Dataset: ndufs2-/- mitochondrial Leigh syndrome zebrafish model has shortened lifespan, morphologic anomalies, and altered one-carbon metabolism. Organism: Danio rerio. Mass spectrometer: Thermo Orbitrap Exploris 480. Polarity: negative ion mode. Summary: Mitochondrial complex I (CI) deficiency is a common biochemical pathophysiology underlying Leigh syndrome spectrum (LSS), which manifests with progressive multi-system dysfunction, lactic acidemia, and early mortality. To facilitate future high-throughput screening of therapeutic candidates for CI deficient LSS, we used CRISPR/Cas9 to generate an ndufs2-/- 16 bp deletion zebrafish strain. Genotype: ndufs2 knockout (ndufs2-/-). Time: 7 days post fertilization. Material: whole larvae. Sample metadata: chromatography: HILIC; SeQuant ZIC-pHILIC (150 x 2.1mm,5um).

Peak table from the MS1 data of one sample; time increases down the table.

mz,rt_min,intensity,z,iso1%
134.895,0.58,1.9e6,-,-
136.892,0.58,7.0e5,-,-
194.906,0.61,1.4e6,-,-
114.937,0.61,9.9e5,-,-
158.939,0.61,8.7e5,-,-
191.020,0.61,7.1e5,-,-
134.047,0.61,7.1e5,-,-
162.894,0.61,6.5e5,-,-
88.041,0.61,6.0e5,-,-
184.938,0.61,5.3e5,-,-
160.893,0.61,4.5e5,-,-
159.894,0.61,4.2e5,-,-
240.871,0.61,3.9e5,-,-
146.966,0.61,3.8e5,-,-
156.895,0.61,3.7e5,-,-
316.891,0.61,3.2e5,1,22
200.912,0.61,2.8e5,-,-
102.056,0.61,2.5e5,-,-
161.894,0.61,2.5e5,-,-
234.873,0.61,2.3e5,-,-
258.922,0.61,2.3e5,-,-
212.988,0.61,2.3e5,-,-
238.871,0.61,2.3e5,-,-
158.893,0.61,2.2e5,-,-
180.088,0.61,2.1e5,-,-
210.029,0.61,2.0e5,-,-
237.872,0.61,1.9e5,-,-
159.939,0.61,1.8e5,-,-
135.895,0.61,1.8e5,-,-
123.902,0.61,1.8e5,-,-
171.139,0.61,1.8e5,-,-
119.035,0.61,1.8e5,-,-
346.056,0.61,1.7e5,-,-
258.871,0.61,1.6e5,-,-
239.872,0.61,1.5e5,-,-
242.873,0.61,1.5e5,-,-
195.906,0.61,1.5e5,-,-
132.031,0.61,1.4e5,-,-
270.102,0.63,6.5e5,-,-
182.989,0.63,3.6e5,-,-
